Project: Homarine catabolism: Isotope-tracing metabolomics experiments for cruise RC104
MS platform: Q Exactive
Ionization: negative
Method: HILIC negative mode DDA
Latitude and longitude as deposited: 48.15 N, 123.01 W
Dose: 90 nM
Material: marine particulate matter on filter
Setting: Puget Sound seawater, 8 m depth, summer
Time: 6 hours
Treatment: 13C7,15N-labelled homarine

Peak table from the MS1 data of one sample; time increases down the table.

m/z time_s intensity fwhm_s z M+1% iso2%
119.0431 1347 1.3e4 17 - - -
214.0800 1349 1.0e5 16 - - -
173.9766 1349 4.0e4 52 - - -
138.0185 1349 1.8e4 68 - - -
235.1208 1349 1.5e4 39 - - -
356.8937 1349 1.4e4 35 - - -
61.0167 1350 4.0e4 9 - - -
246.9294 1350 2.1e4 29 - - -
211.9117 1350 1.3e4 7 - - -
61.0264 1352 1.4e4 12 - - -
114.0547 1353 1.4e4 32 - - -
61.0205 1353 1.4e4 23 - - -
242.1042 1354 1.5e4 8 - - -
61.0051 1354 1.3e4 8 - - -
119.0476 1358 1.9e4 29 - - -
167.0452 1358 1.9e4 11 - - -
282.8973 1358 1.5e4 14 - - -
211.0730 1360 1.7e4 15 - - -
255.0997 1360 1.5e4 12 - - -
212.1305 1361 3.3e4 11 - - -
61.0034 1361 1.6e4 14 - - -
143.0702 1361 1.2e4 13 - - -
80.0241 1362 2.5e4 14 - - -
265.9098 1362 1.9e4 20 - - -
209.0673 1362 1.7e4 9 - - -
200.9530 1362 1.4e4 22 - - -
218.1043 1362 1.4e4 36 - - -
244.0835 1362 1.3e4 19 - - -
118.0077 1364 6.1e4 158 - - -
61.0364 1365 2.3e4 25 - - -
157.0106 1365 2.1e4 13 - - -
192.0407 1365 1.2e4 10 - - -
152.0818 1366 1.5e4 28 - - -
123.9008 1366 1.4e4 37 - - -
254.9123 1366 1.3e4 10 - - -
61.0165 1368 4.2e4 8 - - -
212.0172 1369 3.1e4 26 - - -
166.9564 1369 1.4e4 10 - - -
214.0795 1370 1.1e5 23 - - -
61.0037 1370 2.2e4 15 - - -
61.0256 1370 2.0e4 35 - - -
92.9660 1370 1.9e4 45 - - -
136.9389 1370 1.9e4 11 - - -
105.9346 1372 1.3e4 16 - - -
134.9718 1373 1.5e4 21 - - -
149.0822 1373 1.4e4 16 - - -
128.0454 1373 1.4e4 26 - - -
184.0065 1375 2.5e4 27 - - -
98.0427 1375 1.3e4 14 - - -
153.0407 1376 1.8e4 12 - - -
295.8871 1376 1.8e4 19 - - -
183.0667 1377 2.1e4 24 - - -
138.0378 1377 1.4e4 17 - - -
61.0168 1379 6.5e4 6 - - -
207.9524 1379 3.3e4 67 - - -
132.0385 1379 1.5e4 40 - - -
211.2790 1380 3.5e4 10 - - -
114.9850 1380 1.7e4 41 - - -
211.0730 1381 2.0e4 18 - - -
170.0462 1381 1.6e4 17 - - -
157.0608 1381 1.2e4 5 - - -
230.0679 1382 2.1e4 15 - - -
229.0838 1382 2.0e4 33 - - -
123.0663 1382 1.9e4 9 - - -
234.0990 1382 1.6e4 10 - - -
157.0104 1382 1.5e4 16 - - -
106.0285 1382 1.4e4 10 - - -
61.1153 1383 2.9e4 10 - - -
154.9800 1383 1.5e4 13 - - -
133.9839 1385 1.1e5 193 - - -
152.9825 1385 7.9e4 222 - - -
122.0540 1385 1.3e4 17 - - -
61.9980 1386 2.8e4 13 - - -
110.0710 1386 1.5e4 5 - - -
274.9090 1387 1.9e4 15 - - -
220.9159 1387 1.8e4 5 - - -
215.0820 1387 1.5e4 12 - - -
227.0682 1387 1.5e4 13 - - -
262.9012 1389 1.9e4 26 - - -
116.0191 1389 1.6e4 18 - - -
192.9716 1390 5.5e4 48 - - -
150.9583 1390 5.2e4 150 - - -
171.1381 1390 1.9e4 45 - - -
197.0673 1390 1.5e4 10 - - -
212.8741 1391 5.5e4 15 - - -
211.2787 1391 5.1e4 12 - - -
157.0102 1391 2.7e4 10 - - -
261.9129 1391 1.9e4 11 - - -
120.0272 1391 1.6e4 10 - - -
142.0247 1391 1.6e4 14 - - -
123.6926 1391 1.3e4 13 - - -
190.9740 1392 1.0e5 444 - - -
98.9655 1392 8.5e4 65 - - -
191.9747 1392 5.8e4 54 - - -
208.9492 1392 4.1e4 50 - - -
174.9401 1392 3.3e4 7 - - -
241.9227 1392 2.8e4 31 - - -
243.0995 1392 2.1e4 77 - - -
212.1229 1392 2.0e4 76 - - -
92.9743 1392 1.3e4 20 - - -
